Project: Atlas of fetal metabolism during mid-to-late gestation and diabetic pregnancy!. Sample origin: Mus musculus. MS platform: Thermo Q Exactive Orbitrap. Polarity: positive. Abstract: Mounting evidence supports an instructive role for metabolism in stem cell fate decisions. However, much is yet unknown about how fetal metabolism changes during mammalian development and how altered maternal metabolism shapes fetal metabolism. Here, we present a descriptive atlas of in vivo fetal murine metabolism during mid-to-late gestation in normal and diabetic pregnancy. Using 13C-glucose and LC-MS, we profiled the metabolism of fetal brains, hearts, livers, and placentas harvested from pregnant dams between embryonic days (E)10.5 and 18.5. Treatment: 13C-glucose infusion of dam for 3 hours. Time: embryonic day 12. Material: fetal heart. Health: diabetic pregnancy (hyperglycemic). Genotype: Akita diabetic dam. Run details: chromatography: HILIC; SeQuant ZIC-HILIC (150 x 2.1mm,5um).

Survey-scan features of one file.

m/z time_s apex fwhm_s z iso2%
760.5855 93 6.0e6 24 1 14
466.1760 93 4.6e6 19 1 -
732.5543 93 4.1e6 22 1 -
390.3217 93 3.9e6 24 1 11
766.5549 93 3.9e6 19 1 -
450.3794 93 3.5e6 22 1 -
810.6012 93 3.0e6 25 1 25
786.6014 93 2.8e6 25 1 -
282.2308 93 2.2e6 36 - -
591.5829 93 2.1e6 22 1 16
599.3912 93 1.8e6 19 1 -
619.6142 93 1.7e6 22 1 -
293.1910 93 1.5e6 30 2 -
280.2158 93 1.4e6 33 - -
730.5389 93 1.3e6 22 1 -
376.3424 93 1.2e6 69 - -
347.2907 93 1.0e6 27 - -
422.3478 93 9.5e5 24 - -
468.1920 93 8.7e5 16 - -
282.2536 93 6.4e5 24 - -
149.0234 93 6.4e5 24 - -
611.5361 93 6.4e5 16 - -
488.3590 93 6.2e5 14 - -
379.2484 93 6.1e5 22 - -
557.5050 93 5.9e5 25 - -
153.0911 93 5.4e5 30 - -
336.3266 93 5.3e5 22 - -
474.2337 93 4.7e5 19 - -
403.3423 93 4.7e5 19 - -
140.8862 93 4.6e5 24 - -
400.3063 93 4.5e5 22 - -
451.1650 93 4.4e5 19 - -
746.5692 93 4.4e5 22 - -
354.3369 93 4.3e5 22 - -
563.1910 93 4.3e5 22 - -
337.2014 93 4.1e5 24 - -
383.7643 93 3.9e5 14 - -
282.2792 95 4.5e8 30 1 2
280.2638 95 2.9e8 24 1 1
563.5516 95 1.9e8 22 1 8
561.5361 95 9.6e7 22 1 -
297.2903 95 3.1e7 24 1 2
299.3058 95 2.2e7 30 1 2
559.5205 95 1.5e7 22 1 -
263.2372 95 9.0e6 27 1 -
404.2194 95 6.4e6 22 1 51
387.1933 95 5.2e6 24 1 16
485.3591 95 3.6e6 19 1 -
284.2949 95 3.5e6 27 1 -
265.2528 95 2.3e6 27 1 -
734.5696 95 2.0e6 27 1 -
245.2266 95 1.7e6 24 1 -
271.2271 95 1.5e6 16 - -
362.7592 95 1.4e6 19 2 -
668.4650 95 1.4e6 19 1 -
373.2952 95 1.3e6 19 - -
286.2379 95 1.2e6 19 - -
355.2845 95 1.1e6 19 - -
416.2285 95 1.1e6 16 - -
313.1435 95 1.1e6 27 - -
247.2423 95 8.2e5 19 - -
70.5691 95 8.0e5 30 - -
313.2376 95 7.8e5 19 - -
368.3010 95 7.5e5 16 - -
348.3110 95 7.5e5 30 - -
418.2439 95 6.8e5 22 - -
585.3757 95 6.4e5 13 - -
704.5230 95 6.2e5 22 - -
589.5674 95 6.2e5 19 - -
121.0643 95 6.2e5 16 - -
358.3683 95 6.2e5 25 - -
281.2481 95 6.1e5 19 - -
617.5986 95 5.9e5 14 - -
583.8792 95 5.7e5 17 - -
105.0695 95 5.6e5 22 - -
382.2803 95 5.4e5 14 - -
650.3968 95 5.3e5 25 - -
293.2097 95 5.3e5 24 - -
286.2742 95 5.2e5 22 - -
352.3213 95 5.2e5 14 - -
444.3324 95 5.1e5 22 - -
331.2484 95 4.9e5 16 - -
308.2950 95 4.9e5 19 - -
224.2012 95 4.8e5 19 - -
253.2164 95 4.8e5 25 - -
532.3854 95 4.6e5 19 - -
310.2589 95 4.6e5 22 - -
295.2270 95 4.5e5 19 - -
432.2385 95 4.3e5 39 - -
292.2848 95 4.2e5 16 - -
331.2845 95 4.2e5 51 - -
359.3157 95 4.1e5 78 - -
300.2536 95 3.9e5 19 - -
433.3530 95 3.6e5 14 - -
336.3111 95 3.5e5 16 - -
319.2748 95 3.4e5 14 - -
84.2849 95 3.3e5 14 - -
404.2073 98 8.5e7 22 1 4
537.5362 98 2.6e7 24 1 7
387.1807 98 2.4e7 22 1 3
256.2637 98 2.4e7 27 1 1
243.1833 98 1.7e7 25 2 -
298.2743 98 1.6e7 19 1 -
296.2586 98 1.4e7 22 1 -
278.2483 98 1.3e7 22 1 13
535.5205 98 6.4e6 22 1 -
282.3302 98 2.7e6 36 1 -
280.3142 98 1.7e6 27 1 30
279.1596 98 1.6e6 24 - -
270.2431 98 1.3e6 19 - -
288.2537 98 1.3e6 27 - -
384.2959 98 1.1e6 19 - -
375.3109 98 9.9e5 24 - -
269.2113 98 9.6e5 19 - -
295.2746 98 8.8e5 24 - -
285.2063 98 8.8e5 16 - -
357.3002 98 8.5e5 22 - -
563.7002 98 8.4e5 24 - -
282.2161 98 8.3e5 22 - -
362.2905 98 7.8e5 16 - -
300.2900 98 7.7e5 27 - -
302.2327 98 7.5e5 16 - -
184.1698 98 7.3e5 27 - -
606.3702 98 7.0e5 25 2 -
317.2326 98 6.6e5 14 - -
442.3379 98 6.5e5 22 - -
308.2223 98 6.1e5 19 - -
105.0704 98 5.9e5 19 - -
303.2168 98 5.6e5 16 - -
291.2433 98 5.6e5 19 - -
210.1855 98 5.3e5 22 - -
70.0652 98 5.1e5 30 - -
672.4094 98 4.9e5 16 - -
254.2481 98 4.9e5 19 - -
340.2696 98 4.9e5 14 - -
71.0855 98 4.6e5 30 - -
305.2590 98 4.5e5 11 - -
280.2960 98 4.3e5 22 - -
267.1956 98 4.1e5 14 - -
628.8854 98 4.1e5 16 - -
279.2323 98 4.0e5 30 - -
261.2216 98 3.5e5 25 - -
281.2133 98 3.3e5 19 - -
272.2224 98 3.2e5 14 - -
316.3212 101 1.3e7 25 1 -
316.2849 101 9.2e6 22 1 -
420.2020 101 7.9e6 19 1 -
314.2691 101 6.7e6 22 1 -
283.1178 101 6.3e6 22 1 -
294.2430 101 5.7e6 25 1 -
403.1757 101 4.8e6 22 1 -
228.2325 101 3.5e6 25 1 -
509.5046 101 3.3e6 19 1 -
219.1875 101 3.3e6 19 1 -
316.2121 101 2.2e6 19 1 -
282.3350 101 1.9e6 25 - -
267.1230 101 1.6e6 22 - -
292.2273 101 1.6e6 22 1 -
282.4045 101 1.6e6 22 - -
326.2538 101 1.5e6 16 - -
282.1499 101 1.4e6 22 1 -
188.1284 101 1.3e6 24 - -
481.4734 101 1.3e6 22 1 -
280.3187 101 1.3e6 22 - -
309.2271 101 1.3e6 16 - -
198.1856 101 1.2e6 25 - -
296.1858 101 1.1e6 19 - -
511.5213 101 1.1e6 25 - -
324.2383 101 9.4e5 14 - -
418.1866 101 9.1e5 19 - -
280.1362 101 8.3e5 22 - -
304.1757 101 7.8e5 19 - -
282.2110 101 7.3e5 27 - -
392.3375 101 6.6e5 22 - -
703.5758 101 6.6e5 24 - -
540.3310 101 4.7e5 25 - -
212.2012 101 4.6e5 27 - -
563.9041 101 4.5e5 16 - -
282.2441 101 4.4e5 25 - -
280.2384 101 4.1e5 19 - -
440.3228 101 3.8e5 11 - -
332.2799 101 3.4e5 16 - -
584.8585 101 3.4e5 22 - -
288.2898 104 5.2e7 25 1 2
419.1704 104 1.1e7 22 1 4
436.1970 104 6.9e6 16 1 -
401.1600 104 3.9e6 19 1 -
312.2534 104 2.6e6 22 1 -
228.1962 104 2.5e6 22 1 -
310.2379 104 2.2e6 22 1 -
426.3580 104 2.1e6 25 1 -
424.3424 104 2.0e6 19 1 20
200.2012 104 2.0e6 19 - -
276.2327 104 1.6e6 22 1 -
328.2484 104 1.6e6 19 - -
398.3268 104 1.4e6 19 - -
330.3367 104 1.3e6 22 - -
242.1753 104 1.3e6 33 - -
322.0568 104 1.2e6 14 - -
282.2229 104 1.1e6 33 - -
